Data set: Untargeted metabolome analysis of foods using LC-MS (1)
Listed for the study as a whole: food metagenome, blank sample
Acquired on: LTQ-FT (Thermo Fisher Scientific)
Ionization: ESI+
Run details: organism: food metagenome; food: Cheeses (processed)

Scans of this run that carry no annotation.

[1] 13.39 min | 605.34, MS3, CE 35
strong (>30%): 410.2772 440.2816 458.3004 476.3131 561.3081 587.4268
medium (5-30%): 226.1591 308.2166 329.2332 366.1594 382.2600 392.3295 414.3646 493.8591 543.2357 569.5043 586.6962 588.4690

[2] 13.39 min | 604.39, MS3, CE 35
strong (>30%): 410.3038 440.2844 476.3158 587.4636
medium (5-30%): 243.1517 282.4364 308.1179 329.1045 366.2958 382.1432 392.3723 457.3951 458.4877 475.2840 543.4485 561.3488 569.2592 586.2742

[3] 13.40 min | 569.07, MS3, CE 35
strong (>30%): 244.1873 330.3364 495.8176 560.2888
medium (5-30%): 245.2143 302.3052 439.0679 447.3809 458.3384 481.9374 487.2169 496.4401 542.3949 546.7674 547.5242 551.3925 552.1123 561.0310

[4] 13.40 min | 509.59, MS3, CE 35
strong (>30%): 244.2091 436.3637 501.0045
medium (5-30%): 339.3489 360.0933 387.8872 396.0757 422.4873 436.9663 445.4666 458.5358 466.1705 482.9129 492.8495 500.3870 501.6647
weak (<5%): 199.0889 440.6918

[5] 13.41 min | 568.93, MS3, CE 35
strong (>30%): 244.2278 330.2708 496.0756 560.4631
medium (5-30%): 227.0746 245.2221 347.2063 433.3160 447.4058 458.5206 487.1507 505.2491 546.6310 547.4503 550.9411 552.0818 555.8493
weak (<5%): 436.3428

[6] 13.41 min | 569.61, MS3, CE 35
strong (>30%): 244.1207 330.2714 495.9720 560.2723
medium (5-30%): 227.1143 245.2023 331.3617 447.3270 458.3947 482.6053 496.7763 500.9792 542.4565 546.2813 547.4335 548.4152 551.2477 561.1160

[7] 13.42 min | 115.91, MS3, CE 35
strong (>30%): 69.8940
weak (<5%): 84.3104

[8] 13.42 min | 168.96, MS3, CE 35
strong (>30%): 140.8225

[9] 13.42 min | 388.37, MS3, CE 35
strong (>30%): 242.1888
medium (5-30%): 129.1797 233.2780 353.3970 370.2235 379.7421

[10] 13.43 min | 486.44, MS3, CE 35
strong (>30%): 241.1787 353.6523 371.4131 388.2283 414.2642 442.3658 469.1689
medium (5-30%): 199.1917 229.2069 239.7712 258.1822 344.3709 355.0954 368.4947 370.2972 408.5006 454.3827 468.2806

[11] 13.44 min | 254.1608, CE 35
strong (>30%): 194.1367 195.1246 237.1888
weak (<5%): 212.1798 220.1458

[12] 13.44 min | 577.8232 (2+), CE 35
strong (>30%): 569.0799
medium (5-30%): 244.1399 509.5894 560.5894 893.6470 894.6976 911.6418 920.6377
weak (<5%): 235.2467 462.2318 504.8891 559.7450 570.1329 677.5637 679.3515 774.5441 912.7225 921.6438

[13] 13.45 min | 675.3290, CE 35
strong (>30%): 528.3597 546.3937 657.6182 658.4461
medium (5-30%): 269.0991 399.3123 458.1871 472.2612 500.3466 511.4560 529.4458 656.6555
weak (<5%): 241.1411 286.2327 382.3511 454.1898 459.2788 483.4648

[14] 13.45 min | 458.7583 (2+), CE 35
strong (>30%): 393.5133 450.0526 713.4114 731.4561
medium (5-30%): 375.7965 384.4901 402.3298 407.1080 436.0388 441.3830 450.9371 542.3555 602.4720 656.3749 657.3712 674.3953 732.5331 785.4725

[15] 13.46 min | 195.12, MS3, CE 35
strong (>30%): 167.0451
medium (5-30%): 98.0172 125.0247
weak (<5%): 69.9164

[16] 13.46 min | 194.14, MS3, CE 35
strong (>30%): 166.1081
medium (5-30%): 97.0147
weak (<5%): 69.9775 124.9971 167.1558 176.1375

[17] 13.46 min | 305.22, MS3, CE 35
strong (>30%): 262.2393 288.1091
medium (5-30%): 140.0800 158.1345 190.1227 259.2130
weak (<5%): 111.9792 115.1075 242.2427 244.1357 260.1933

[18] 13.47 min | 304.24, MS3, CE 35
strong (>30%): 245.2431 262.2583 287.2555 288.2223
medium (5-30%): 157.9690 244.3204 259.1099 270.1547
weak (<5%): 242.2959 276.3492 286.0026

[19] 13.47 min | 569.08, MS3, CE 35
strong (>30%): 244.1814 330.2855 495.9615 551.6933 559.8817 560.5449
medium (5-30%): 227.1509 436.4111 439.1364 447.3251 458.3774 482.1754 487.3320 496.6164 504.8478 542.3554 546.8321 547.5917

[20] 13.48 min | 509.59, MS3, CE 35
strong (>30%): 244.1010 465.9949 500.8107
medium (5-30%): 245.3981 339.5189 414.1274 422.6845 436.2714 437.0369 458.3654 460.9349
weak (<5%): 183.1685 340.3256 342.5244 379.9547 394.4660 395.4609 427.4285

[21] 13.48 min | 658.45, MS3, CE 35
strong (>30%): 511.3913 529.3301
medium (5-30%): 241.1703 269.1274 382.2491 483.4023 640.4133 641.4368
weak (<5%): 251.7434 354.3341 381.5608 493.4197 636.5941

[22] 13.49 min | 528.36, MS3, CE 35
strong (>30%): 371.3651 399.2820 500.3404 511.3735
medium (5-30%): 269.1177 286.2537 381.3175 382.3023
weak (<5%): 157.0021 241.0312 258.4489 354.3569 372.3742 400.3811 431.1968 484.4424 493.6495 510.1848

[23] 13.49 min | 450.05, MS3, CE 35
strong (>30%): 375.4402 393.8447 398.4121 432.2530 440.7193 441.5797
medium (5-30%): 185.9884 257.2148 352.8427 376.3453 384.8708 389.6329 410.3282 418.6001 421.7484 423.5368 427.5392 433.0460

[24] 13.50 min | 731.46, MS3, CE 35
strong (>30%): 713.4562
medium (5-30%): 357.5425 454.3472 547.3914 582.2420 600.3882 613.5693 696.4335 714.5955
weak (<5%): 351.2043 436.2352 456.1098 471.3505 489.2745 564.3823 565.3834 583.2748 678.2755

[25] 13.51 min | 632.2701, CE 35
strong (>30%): 483.2837 614.5200 615.4348
medium (5-30%): 264.0858 351.2449 369.3099 392.3409 465.3063 466.3799 501.4687 539.4108 597.3091
weak (<5%): 247.0869 375.3519 484.3881 538.3211 549.4533 596.4805

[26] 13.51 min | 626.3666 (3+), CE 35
strong (>30%): 582.9492
medium (5-30%): 549.9913 573.5457 577.1295 614.9078 647.0870 824.0989 824.7443
weak (<5%): 519.4872 567.8682 583.7040 585.4704 647.7095 680.1826 759.7590 873.8388

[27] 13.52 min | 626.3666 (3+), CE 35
strong (>30%): 583.0648
medium (5-30%): 550.0727 573.6730 577.2000 614.8804 647.2346 824.3530
weak (<5%): 507.0490 585.4107 680.1915 759.7293 873.8274

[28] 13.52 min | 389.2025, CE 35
strong (>30%): 371.1483
medium (5-30%): 147.0120
weak (<5%): 129.9959 353.2061 379.9810

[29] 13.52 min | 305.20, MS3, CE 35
strong (>30%): 262.1766 288.2670
medium (5-30%): 158.0221 189.9672 259.1816 287.5635
weak (<5%): 112.0165 140.0725 242.1758 244.1753 260.2481

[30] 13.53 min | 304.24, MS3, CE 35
strong (>30%): 244.1685 245.2001 262.2436 287.2369 288.2540
medium (5-30%): 158.0763 259.1844 285.8766
weak (<5%): 139.9819 165.9335 183.9783 208.0471 242.2501 258.1205 270.0396 276.1866
